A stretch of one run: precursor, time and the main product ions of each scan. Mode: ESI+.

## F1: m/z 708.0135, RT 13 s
mid-size peaks (5 to 25%): 333.900 320.870 317.914 313.943 292.855 290.871 290.848 288.878 276.874 272.905 252.014 248.872 245.956 236.909 236.041 233.958 219.027 208.883 207.050 195.978 190.913 181.961 167.969 151.953 149.992 124.924 | big peaks (over 25%): 274.873 266.843 264.845 258.902 223.025 206.886 165.969 122.925 114.893 112.897

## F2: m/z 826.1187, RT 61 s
small peaks (up to 5%): 644.010 189.073 146.061 | mid-size peaks (5 to 25%): 623.030 205.097 | big peaks (over 25%): 622.029 188.071

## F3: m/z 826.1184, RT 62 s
small peaks (up to 5%): 624.030 540.008 209.083 206.103 189.076 146.062 | mid-size peaks (5 to 25%): 644.003 623.031 205.097 188.072 | big peaks (over 25%): 622.028

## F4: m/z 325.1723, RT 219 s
small peaks (up to 5%): 323.149 165.072 137.080 126.092 124.076 122.063 | mid-size peaks (5 to 25%): 182.082 | big peaks (over 25%): 164.071 136.076

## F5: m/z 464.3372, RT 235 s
small peaks (up to 5%): 448.329 271.210 253.194 173.129 156.102 140.107 | mid-size peaks (5 to 25%): 447.331 128.071 | big peaks (over 25%): 446.327

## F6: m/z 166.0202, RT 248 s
mid-size peaks (5 to 25%): 138.024 138.004 133.040 123.082 106.029 105.044 84.962 81.033 80.051 | big peaks (over 25%): 166.020 137.017 134.047

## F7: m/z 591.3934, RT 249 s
small peaks (up to 5%): 147.080 | mid-size peaks (5 to 25%): 279.216 261.205 215.145 121.065 | big peaks (over 25%): 278.213 260.202

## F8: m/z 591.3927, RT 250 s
small peaks (up to 5%): 216.146 | mid-size peaks (5 to 25%): 279.216 261.204 215.144 121.066 | big peaks (over 25%): 278.212 260.202

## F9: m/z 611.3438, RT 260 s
mid-size peaks (5 to 25%): 609.325 608.275 487.262 484.231 471.269 469.263 469.143 369.149 353.163 346.188 344.177 343.168 341.158 339.135 337.165 337.126 333.062 327.160 325.164 323.181 323.141 311.087 309.132 295.153 295.114 281.135 267.121 197.078 180.101 179.070 142.086 123.043 | big peaks (over 25%): 611.339 486.259 470.265 345.182

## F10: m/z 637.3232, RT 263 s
small peaks (up to 5%): 346.178 344.128 333.064 329.152 | mid-size peaks (5 to 25%): 513.242 512.239 470.261 469.257 345.178 | big peaks (over 25%): 637.323 344.174 343.166

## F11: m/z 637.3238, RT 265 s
mid-size peaks (5 to 25%): 635.298 634.336 634.263 633.841 514.203 513.245 512.241 470.261 469.258 422.155 357.149 355.179 351.137 345.175 341.154 339.174 339.140 337.160 333.063 329.156 325.127 323.146 315.118 289.143 281.141 271.117 269.134 267.120 263.139 205.085 197.082 181.083 137.058 | big peaks (over 25%): 637.318 344.173 343.168

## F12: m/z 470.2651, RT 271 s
small peaks (up to 5%): 343.165 330.091 309.131 303.168 301.155 286.168 285.158 283.118 281.137 272.158 269.139 223.093 221.117 195.100 193.128 193.088 181.087 179.104 157.017 126.091 123.080 119.088 111.044 | mid-size peaks (5 to 25%): 468.305 346.184 344.176 267.121 209.079 191.068 180.103 178.086 166.086 156.076 123.043 | big peaks (over 25%): 470.265 345.182

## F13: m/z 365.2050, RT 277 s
small peaks (up to 5%): 305.133 163.075 133.085 125.059 94.066 | mid-size peaks (5 to 25%): 363.177 307.155 291.173 274.165 273.158 259.143 240.121 238.109 232.149 217.113 195.083 178.089 176.071 167.091 164.071 150.094 150.054 149.083 144.079 138.093 137.097 136.077 134.062 124.074 123.083 107.073 97.063 | big peaks (over 25%): 231.150 194.081 166.087 148.076

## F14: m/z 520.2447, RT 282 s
small peaks (up to 5%): 433.176 425.197 420.323 397.233 396.231 293.133 284.151 279.122 273.157 223.096 183.067 167.069 123.044 | mid-size peaks (5 to 25%): 520.243 398.341 283.144 272.153 271.144 240.125 196.080 100.076 | big peaks (over 25%): 424.195 423.192 222.091

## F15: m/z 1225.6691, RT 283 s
small peaks (up to 5%): 634.298 470.271 | mid-size peaks (5 to 25%): 633.293 597.356 | big peaks (over 25%): 596.352 595.350

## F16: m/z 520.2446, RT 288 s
small peaks (up to 5%): 433.178 425.200 311.142 309.168 293.138 281.132 268.116 255.124 241.127 237.110 209.077 197.082 196.098 196.075 195.102 184.079 183.067 169.089 153.090 147.118 138.066 137.095 137.059 123.079 | mid-size peaks (5 to 25%): 520.242 424.197 284.149 283.146 240.124 223.095 194.098 181.084 123.042 100.077 | big peaks (over 25%): 423.192 222.094

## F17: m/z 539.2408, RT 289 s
small peaks (up to 5%): 472.196 297.134 295.150 267.124 255.118 210.093 197.079 196.075 151.076 137.058 126.091 123.040 95.049 | mid-size peaks (5 to 25%): 539.240 522.230 505.223 432.201 379.168 320.151 307.147 295.113 294.132 293.130 279.122 248.127 223.096 209.078 206.122 194.118 194.098 180.103 | big peaks (over 25%): 521.227 504.222 503.218 431.197 222.092

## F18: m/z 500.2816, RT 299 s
small peaks (up to 5%): 498.272 339.181 309.137 293.142 283.117 255.120 243.029 229.111 203.075 197.079 179.070 165.092 93.073 | mid-size peaks (5 to 25%): 363.157 346.140 345.146 273.117 271.119 269.139 267.119 253.103 237.112 223.093 209.079 193.086 189.054 181.084 180.099 179.105 139.007 137.058 123.083 123.042 | big peaks (over 25%): 500.279 381.334 380.330

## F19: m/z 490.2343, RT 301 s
small peaks (up to 5%): 403.166 395.191 255.123 238.112 211.094 197.078 194.098 184.074 183.070 181.085 180.102 173.130 161.132 153.024 123.044 115.079 100.076 97.065 70.066 | mid-size peaks (5 to 25%): 490.231 472.347 412.323 283.143 273.224 223.096 222.093 211.115 209.080 196.076 192.103 166.085 137.060 135.082 | big peaks (over 25%): 394.186 393.181 210.113

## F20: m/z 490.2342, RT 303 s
small peaks (up to 5%): 403.171 312.196 287.163 281.138 247.132 227.068 211.091 184.071 183.071 180.105 170.105 168.105 121.101 | mid-size peaks (5 to 25%): 490.235 473.347 472.340 395.187 394.183 289.146 283.143 273.222 255.212 251.089 249.110 223.096 209.080 197.079 192.104 139.075 137.058 123.081 123.042 70.065 | big peaks (over 25%): 393.181 222.091 210.114

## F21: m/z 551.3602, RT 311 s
small peaks (up to 5%): 323.145 309.169 309.132 307.147 295.154 255.125 253.142 253.111 251.125 237.109 223.092 211.095 209.081 197.080 169.086 166.086 139.074 136.111 97.065 95.050 | mid-size peaks (5 to 25%): 427.281 425.268 424.258 302.196 295.116 181.082 137.060 126.094 123.081 123.043 | big peaks (over 25%): 551.358 549.346 426.275 301.192 300.184 299.176

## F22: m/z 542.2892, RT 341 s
small peaks (up to 5%): 337.170 325.161 295.119 282.136 281.135 279.158 239.126 238.113 221.115 179.107 179.070 177.089 157.017 | mid-size peaks (5 to 25%): 483.214 421.226 381.186 367.176 295.154 283.116 279.121 267.117 255.122 237.110 223.097 209.083 207.102 197.078 195.098 181.084 163.118 137.058 123.079 123.042 | big peaks (over 25%): 422.244 255.151 162.113

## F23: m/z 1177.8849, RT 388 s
small peaks (up to 5%): 787.600 767.582 376.293 359.287 | mid-size peaks (5 to 25%): 786.595 785.593 375.290 339.269 | big peaks (over 25%): 358.283 357.280

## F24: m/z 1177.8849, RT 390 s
small peaks (up to 5%): 767.581 376.293 359.287 | mid-size peaks (5 to 25%): 786.596 785.592 375.291 358.283 339.269 | big peaks (over 25%): 357.280

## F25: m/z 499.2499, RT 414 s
small peaks (up to 5%): 497.237 313.273 311.146 309.167 295.151 283.116 253.142 253.104 251.128 251.087 235.129 235.093 223.098 221.113 197.079 195.097 193.084 179.069 169.086 165.053 163.069 137.096 137.059 133.104 125.059 113.059 86.097 | mid-size peaks (5 to 25%): 267.119 255.119 237.110 185.078 181.084 125.001 123.081 123.042 | big peaks (over 25%): 184.074

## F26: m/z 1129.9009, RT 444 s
small peaks (up to 5%): 361.302 342.288 323.274 263.201 249.186 245.228 223.170 209.155 195.139 177.165 169.123 163.149 149.133 | mid-size peaks (5 to 25%): 341.285 | big peaks (over 25%): 360.299 359.295

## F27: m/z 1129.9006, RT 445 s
small peaks (up to 5%): 361.302 342.288 323.274 263.201 249.185 245.227 223.170 209.155 195.139 191.181 177.165 169.123 163.149 149.133 | mid-size peaks (5 to 25%): 341.285 | big peaks (over 25%): 360.299 359.295

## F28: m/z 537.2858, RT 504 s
small peaks (up to 5%): 511.299 508.247 449.235 438.275 422.250 363.171 323.148 319.222 311.147 309.132 295.154 295.117 293.137 279.125 277.142 267.124 265.106 255.120 237.109 223.098 209.080 197.079 195.099 193.084 181.085 179.067 165.090 137.059 123.081 99.046 | mid-size peaks (5 to 25%): 522.266 510.296 437.270 123.042 | big peaks (over 25%): 537.286 509.292

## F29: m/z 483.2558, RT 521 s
mid-size peaks (5 to 25%): 325.163 279.164 249.107 241.107 237.148 221.078 | big peaks (over 25%): 483.256 481.279 481.246 295.150 281.139 267.122 255.118 253.103 251.125 237.111 235.132 223.095 209.078 197.081 195.099 193.085 183.063 181.084 179.107 179.068 177.090 161.132 137.134 137.095 137.057 123.081 123.043 109.101 109.065 97.068

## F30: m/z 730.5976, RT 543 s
small peaks (up to 5%): 730.598 715.599 425.216 415.197 413.176 409.215 399.199 387.200 385.184 341.156 295.152 267.120 253.144 253.105 223.094 211.095 181.084 179.107 165.091 123.082 97.066 | mid-size peaks (5 to 25%): 714.594 369.189 329.157 255.120 237.111 209.078 197.079 195.101 193.086 179.070 137.058 128.071 123.043 | big peaks (over 25%): 713.589 712.587

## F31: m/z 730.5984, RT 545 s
small peaks (up to 5%): 710.569 403.200 397.183 387.202 371.171 369.192 367.173 353.156 341.159 325.163 323.148 279.120 265.104 253.102 237.110 223.095 197.079 195.102 183.064 177.090 169.087 123.082 101.062 | mid-size peaks (5 to 25%): 714.594 385.186 329.158 255.210 255.120 211.096 209.079 181.084 137.058 128.071 123.042 | big peaks (over 25%): 713.592 712.588

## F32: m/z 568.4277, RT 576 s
big peaks (over 25%): 338.259 310.309 309.133 295.153 282.279 267.121 237.111 225.166 211.149 209.134 209.080 197.132 197.079 193.085 185.131 183.119 181.084 175.147 173.133 171.118 161.133 159.117 157.103 146.109 145.101 143.086 137.059 133.101 131.087 123.081 123.042 121.102 119.086 109.102 107.087 105.072

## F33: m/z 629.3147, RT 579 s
mid-size peaks (5 to 25%): 627.492 369.153 327.140 321.165 293.137 239.087 179.068 177.090 97.065 | big peaks (over 25%): 385.185 369.189 341.159 329.157 325.163 323.149 313.162 311.145 309.167 295.154 267.122 255.121 253.105 251.125 237.111 223.095 211.097 209.079 197.078 195.100 193.085 183.064 181.085 179.107 137.058 123.080 123.043

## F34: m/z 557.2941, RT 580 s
mid-size peaks (5 to 25%): 295.118 269.138 267.120 239.089 221.116 211.095 209.114 179.105 165.053 121.064 111.080 109.102 | big peaks (over 25%): 557.288 329.158 313.162 311.147 297.130 295.154 293.137 255.121 253.106 251.127 237.112 235.133 223.094 209.078 197.080 195.100 193.085 183.063 181.084 179.068 177.088 137.059 123.081 123.043

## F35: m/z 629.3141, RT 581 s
mid-size peaks (5 to 25%): 385.179 343.170 327.140 297.132 281.139 235.134 223.092 179.070 165.091 164.083 | big peaks (over 25%): 627.491 387.199 369.188 341.158 329.157 325.163 323.148 313.162 311.147 309.131 295.154 269.134 267.120 255.120 253.143 253.106 237.112 209.079 197.078 195.100 183.065 181.084 179.107 137.058 123.080 123.044

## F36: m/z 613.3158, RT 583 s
big peaks (over 25%): 369.189 351.176 341.157 329.160 325.164 323.147 313.160 311.148 309.167 309.131 297.132 295.152 293.172 293.136 267.120 255.119 253.107 251.125 237.110 235.131 223.095 209.080 207.099 197.079 195.101 193.085 183.065 181.085 179.105 169.086 165.055 163.075 137.058 123.082 123.042 121.063

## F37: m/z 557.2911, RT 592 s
mid-size peaks (5 to 25%): 135.081 | big peaks (over 25%): 557.293 555.278 329.158 313.163 311.146 307.151 297.133 295.152 295.117 293.136 283.115 267.121 255.121 253.140 253.105 237.111 235.132 223.096 221.115 209.080 197.078 195.100 193.083 183.063 181.085 179.106 177.089 165.054 163.075 139.076 137.059 123.080 123.042 121.064 97.065

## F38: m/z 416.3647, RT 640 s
small peaks (up to 5%): 205.124 192.113 165.091 164.084 124.087 122.073 | mid-size peaks (5 to 25%): 191.107 177.092 152.081 150.068 123.081 | big peaks (over 25%): 416.365 151.076

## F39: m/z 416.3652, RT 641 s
small peaks (up to 5%): 205.123 192.112 164.084 163.076 135.082 122.073 | mid-size peaks (5 to 25%): 416.365 191.107 177.092 152.081 150.068 123.081 | big peaks (over 25%): 151.076

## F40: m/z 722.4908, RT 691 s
small peaks (up to 5%): 686.440 440.206 383.140 255.121 197.079 137.097 123.042 97.065 | mid-size peaks (5 to 25%): 685.436 665.461 609.396 553.335 497.277 439.206 | big peaks (over 25%): 664.457 663.454 608.394 607.391 552.333 551.330 496.271 495.267

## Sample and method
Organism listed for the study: Homo sapiens
MS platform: maXis
Method: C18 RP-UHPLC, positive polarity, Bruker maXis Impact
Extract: ethanol
Data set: CIAO C18-LC-MS/MS Positive Polarity
